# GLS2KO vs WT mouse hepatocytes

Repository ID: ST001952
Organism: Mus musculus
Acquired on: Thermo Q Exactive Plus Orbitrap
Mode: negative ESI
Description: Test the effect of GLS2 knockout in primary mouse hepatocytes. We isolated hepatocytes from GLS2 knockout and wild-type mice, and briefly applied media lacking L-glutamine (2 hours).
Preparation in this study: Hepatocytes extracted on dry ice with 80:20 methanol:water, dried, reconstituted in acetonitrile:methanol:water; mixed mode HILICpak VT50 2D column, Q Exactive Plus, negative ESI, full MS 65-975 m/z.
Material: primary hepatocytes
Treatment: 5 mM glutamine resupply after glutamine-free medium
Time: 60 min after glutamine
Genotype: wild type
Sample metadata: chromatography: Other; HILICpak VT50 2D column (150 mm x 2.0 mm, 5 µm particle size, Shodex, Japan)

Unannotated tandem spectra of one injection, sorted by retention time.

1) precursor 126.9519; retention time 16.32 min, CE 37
mass/charge:
126.9053,127.0480
Rel. Int.:
1.00,0.01

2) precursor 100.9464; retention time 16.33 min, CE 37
mass/charge:
84.9515,100.9464
Rel. Int.:
0.04,1.00

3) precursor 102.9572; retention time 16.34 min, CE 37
mass/charge:
53.6148,59.0139,85.4430,97.7815,98.2632
Rel. Int.:
0.03,1.00,0.03,0.03,0.03

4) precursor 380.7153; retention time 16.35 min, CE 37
mass/charge:
126.9054,380.7160
Rel. Int.:
1.00,0.10

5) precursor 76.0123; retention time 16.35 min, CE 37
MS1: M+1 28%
mass/charge:
55.9073,64.9807,72.4267,76.0123
Rel. Int.:
0.13,0.12,0.22,1.00

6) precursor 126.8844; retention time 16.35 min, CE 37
mass/charge:
126.9054,127.0517
Rel. Int.:
1.00,0.01

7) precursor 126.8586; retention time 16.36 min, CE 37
mass/charge:
126.9053,127.0518
Rel. Int.:
1.00,0.01

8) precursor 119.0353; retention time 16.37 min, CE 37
mass/charge:
54.8781,72.9934,101.4007,104.3041,119.0357
Rel. Int.:
0.61,0.66,0.67,0.64,1.00

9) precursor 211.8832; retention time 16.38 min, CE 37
mass/charge:
61.9886,126.9054,160.1949,211.8822
Rel. Int.:
0.03,1.00,0.02,0.09

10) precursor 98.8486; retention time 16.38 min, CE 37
mass/charge:
82.9544,98.8466
Rel. Int.:
1.00,0.24

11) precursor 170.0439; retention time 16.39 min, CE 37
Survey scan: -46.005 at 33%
mass/charge:
50.0371,94.8834,102.0563,163.8252
Rel. Int.:
0.03,0.04,1.00,0.04

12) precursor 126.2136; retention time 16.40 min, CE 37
mass/charge:
66.4138,84.2914,126.2161
Rel. Int.:
0.47,0.46,1.00

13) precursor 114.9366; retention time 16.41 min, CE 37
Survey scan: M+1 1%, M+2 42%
mass/charge:
52.7575,61.2439,72.4110,78.4540,85.0588,114.9366
Rel. Int.:
0.03,0.02,0.05,0.03,0.03,1.00

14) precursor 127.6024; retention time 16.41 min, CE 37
mass/charge:
122.1425,122.9943
Rel. Int.:
0.81,1.00

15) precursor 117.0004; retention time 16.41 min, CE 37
mass/charge:
66.9182,73.0297,77.9857
Rel. Int.:
0.14,1.00,0.15

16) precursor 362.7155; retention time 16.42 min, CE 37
mass/charge:
56.8511,57.8006,64.4228,68.1356,80.7683,85.3938,126.9054,177.6015,208.0242,362.7154
Rel. Int.:
0.04,0.05,0.04,0.05,0.04,0.04,0.44,0.05,0.04,1.00

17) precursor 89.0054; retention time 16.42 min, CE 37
mass/charge:
53.2591,66.8232,71.1218,73.4504,86.8489
Rel. Int.:
0.87,0.97,1.00,0.93,0.90

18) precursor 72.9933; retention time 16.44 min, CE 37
mass/charge:
51.0804,56.5970,59.6306,64.1608,72.9935
Rel. Int.:
0.74,0.59,0.76,0.77,1.00

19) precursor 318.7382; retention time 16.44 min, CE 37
mass/charge:
67.0550,79.9187,126.9056,141.1346,208.2524,318.7389
Rel. Int.:
0.05,0.05,0.12,0.05,0.05,1.00

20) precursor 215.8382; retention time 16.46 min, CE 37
mass/charge:
53.7787,56.6792,62.8750,65.3543,71.3964,72.1496,72.4426,79.0509,90.3760,97.3832,126.9053,215.8383
Rel. Int.:
0.02,0.02,0.01,0.01,0.09,0.02,0.02,0.01,0.02,0.02,0.59,1.00

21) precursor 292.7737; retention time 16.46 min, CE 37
mass/charge:
126.9053,292.7743
Rel. Int.:
1.00,0.24

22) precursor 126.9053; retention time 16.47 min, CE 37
mass/charge:
126.9054
Rel. Int.:
1.00

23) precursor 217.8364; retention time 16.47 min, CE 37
mass/charge:
112.9592,126.9053,186.0569,217.8364
Rel. Int.:
0.03,0.48,0.04,1.00

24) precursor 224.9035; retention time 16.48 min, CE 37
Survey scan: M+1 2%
mass/charge:
126.9054
Rel. Int.:
1.00

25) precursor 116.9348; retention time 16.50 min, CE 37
mass/charge:
55.0256,73.0297,116.9349
Rel. Int.:
0.05,0.33,1.00

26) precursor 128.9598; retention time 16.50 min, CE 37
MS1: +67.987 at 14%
mass/charge:
50.9207,52.6930,59.8520,63.4640,69.6651,82.1569
Rel. Int.:
1.00,0.91,0.88,0.98,0.93,0.92

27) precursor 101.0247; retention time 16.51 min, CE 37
mass/charge:
84.9515
Rel. Int.:
1.00

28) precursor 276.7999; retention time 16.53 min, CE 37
mass/charge:
126.9052,276.7999
Rel. Int.:
1.00,0.74

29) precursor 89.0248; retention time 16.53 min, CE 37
mass/charge:
58.9523,63.1688,72.3828,84.4496,89.0245
Rel. Int.:
0.47,0.60,0.60,0.48,1.00

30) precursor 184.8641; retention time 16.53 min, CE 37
mass/charge:
59.9761,85.0372,126.9054,184.8645
Rel. Int.:
0.03,0.03,1.00,0.31

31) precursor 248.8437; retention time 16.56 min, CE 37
mass/charge:
98.9492,112.9860,126.9053,248.8436
Rel. Int.:
1.00,0.08,0.11,0.17

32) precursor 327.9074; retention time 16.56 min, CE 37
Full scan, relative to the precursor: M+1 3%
mass/charge:
126.9054
Rel. Int.:
1.00

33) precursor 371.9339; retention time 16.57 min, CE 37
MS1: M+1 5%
mass/charge:
126.9053
Rel. Int.:
1.00

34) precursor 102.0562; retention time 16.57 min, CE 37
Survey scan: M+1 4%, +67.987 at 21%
mass/charge:
74.0251,102.0564
Rel. Int.:
0.20,1.00

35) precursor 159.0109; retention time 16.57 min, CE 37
mass/charge:
57.9876,99.0436,131.9294,159.0113
Rel. Int.:
0.38,0.45,0.45,1.00

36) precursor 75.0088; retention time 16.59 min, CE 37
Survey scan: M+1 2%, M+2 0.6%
mass/charge:
72.9932,75.0089
Rel. Int.:
0.06,1.00

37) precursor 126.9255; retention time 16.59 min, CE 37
mass/charge:
126.9054,127.0518
Rel. Int.:
1.00,0.01

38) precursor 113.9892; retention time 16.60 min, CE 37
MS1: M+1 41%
mass/charge:
52.9951,56.0779,71.3628,75.4686,80.2900,98.3282,100.6219,109.4766,110.4296
Rel. Int.:
0.19,0.22,1.00,0.20,0.21,0.20,0.24,0.22,0.19

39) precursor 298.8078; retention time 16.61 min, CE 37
mass/charge:
56.0471,82.0947,111.8533,126.9056,180.1525,186.0931,249.2220
Rel. Int.:
0.44,0.50,0.62,1.00,0.44,0.59,0.58

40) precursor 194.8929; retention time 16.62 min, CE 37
mass/charge:
126.9053,194.8926
Rel. Int.:
1.00,0.03

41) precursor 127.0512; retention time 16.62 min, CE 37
mass/charge:
126.9052
Rel. Int.:
1.00

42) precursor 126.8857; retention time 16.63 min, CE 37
mass/charge:
126.9053,127.0497
Rel. Int.:
1.00,0.01

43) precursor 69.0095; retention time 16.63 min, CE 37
mass/charge:
54.8928,57.1941,61.8572,69.0097
Rel. Int.:
0.54,0.58,0.55,1.00

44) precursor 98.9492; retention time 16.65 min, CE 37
mass/charge:
82.9543,98.9492
Rel. Int.:
0.05,1.00

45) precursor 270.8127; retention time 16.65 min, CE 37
mass/charge:
71.2652,126.9052
Rel. Int.:
0.10,1.00

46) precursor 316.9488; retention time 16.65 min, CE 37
mass/charge:
112.9859,126.9053,287.1156
Rel. Int.:
1.00,0.44,0.06

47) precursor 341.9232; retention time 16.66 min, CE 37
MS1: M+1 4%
mass/charge:
54.7741,60.6902,65.1964,80.3140,86.1385,86.1781,86.3705,126.9054,145.3567,271.8748,309.5546
Rel. Int.:
0.02,0.02,0.03,0.03,0.03,0.02,0.02,1.00,0.02,0.03,0.03

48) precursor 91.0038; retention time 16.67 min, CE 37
mass/charge:
50.5529,50.6342,51.8026,65.8071,69.6018,72.5709
Rel. Int.:
0.52,0.58,0.59,0.55,0.62,1.00

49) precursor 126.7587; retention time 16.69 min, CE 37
mass/charge:
126.9054
Rel. Int.:
1.00

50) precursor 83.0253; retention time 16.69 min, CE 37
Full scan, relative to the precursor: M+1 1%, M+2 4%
mass/charge:
55.1502,56.1838,63.9686,73.8116,83.0254
Rel. Int.:
0.04,0.04,0.04,0.05,1.00

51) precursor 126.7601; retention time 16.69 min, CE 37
mass/charge:
126.9054,127.0517
Rel. Int.:
1.00,0.01

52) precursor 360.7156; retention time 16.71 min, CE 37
mass/charge:
87.8878,126.9054,190.9566,360.7161
Rel. Int.:
0.04,1.00,0.04,0.87

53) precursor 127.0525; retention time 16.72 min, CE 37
mass/charge:
126.9054
Rel. Int.:
1.00

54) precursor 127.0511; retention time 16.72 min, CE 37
mass/charge:
126.9053
Rel. Int.:
1.00

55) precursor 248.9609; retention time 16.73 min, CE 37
mass/charge:
98.9493,112.9860,126.9053
Rel. Int.:
1.00,0.08,0.12

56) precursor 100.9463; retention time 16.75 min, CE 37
mass/charge:
84.9515,100.9464
Rel. Int.:
0.05,1.00

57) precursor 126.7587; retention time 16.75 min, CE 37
mass/charge:
126.9054
Rel. Int.:
1.00

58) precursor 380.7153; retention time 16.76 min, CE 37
mass/charge:
126.9054,380.7158
Rel. Int.:
1.00,0.14

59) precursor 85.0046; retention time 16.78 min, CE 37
mass/charge:
50.5114,85.0045
Rel. Int.:
0.12,1.00

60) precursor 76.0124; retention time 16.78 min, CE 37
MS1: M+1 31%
mass/charge:
72.4229,76.0125
Rel. Int.:
0.21,1.00

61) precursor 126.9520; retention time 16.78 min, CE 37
mass/charge:
126.9054,127.0499
Rel. Int.:
1.00,0.01

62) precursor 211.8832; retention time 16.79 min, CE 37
mass/charge:
65.5601,67.3321,72.4277,126.9054,211.8838
Rel. Int.:
0.02,0.02,0.03,1.00,0.14

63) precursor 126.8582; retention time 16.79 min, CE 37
mass/charge:
126.9054,127.0499
Rel. Int.:
1.00,0.01

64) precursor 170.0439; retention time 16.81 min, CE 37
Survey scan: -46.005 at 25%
mass/charge:
71.0836,71.0870,77.7260,102.0564,116.6602,143.7218
Rel. Int.:
0.32,0.08,0.05,1.00,0.06,0.05

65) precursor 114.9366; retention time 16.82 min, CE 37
mass/charge:
52.9922,76.9674,76.9948,112.8822,114.9366
Rel. Int.:
0.02,0.03,0.03,0.03,1.00

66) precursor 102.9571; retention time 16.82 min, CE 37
mass/charge:
59.0139,94.8800
Rel. Int.:
1.00,0.04

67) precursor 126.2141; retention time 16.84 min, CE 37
mass/charge:
60.3861,61.8354,72.6258,86.1924,95.1199,104.9372,126.2118
Rel. Int.:
0.31,0.27,0.58,0.39,0.32,0.35,1.00

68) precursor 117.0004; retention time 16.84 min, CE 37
mass/charge:
65.3618,73.0298
Rel. Int.:
0.12,1.00

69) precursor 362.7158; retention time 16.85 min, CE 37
mass/charge:
54.3936,69.4586,80.6569,110.0046,126.9053,362.7160
Rel. Int.:
0.06,0.07,0.06,0.06,0.76,1.00

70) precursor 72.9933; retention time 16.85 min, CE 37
mass/charge:
61.3623,72.9932
Rel. Int.:
0.58,1.00

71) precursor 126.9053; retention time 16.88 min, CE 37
mass/charge:
126.9054
Rel. Int.:
1.00

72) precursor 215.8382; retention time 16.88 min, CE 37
mass/charge:
54.9326,63.2074,71.3972,80.2763,90.5456,95.5908,126.9054,197.4125,215.8383
Rel. Int.:
0.01,0.01,0.07,0.01,0.01,0.01,0.53,0.01,1.00

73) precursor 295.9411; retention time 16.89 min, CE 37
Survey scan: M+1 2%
mass/charge:
71.9094,126.9054,146.0467,295.9408
Rel. Int.:
0.02,1.00,0.05,0.05

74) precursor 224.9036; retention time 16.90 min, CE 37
mass/charge:
72.0944,72.0978,75.0925,126.9055,198.1250,204.8865
Rel. Int.:
0.06,0.08,0.04,1.00,0.05,0.05
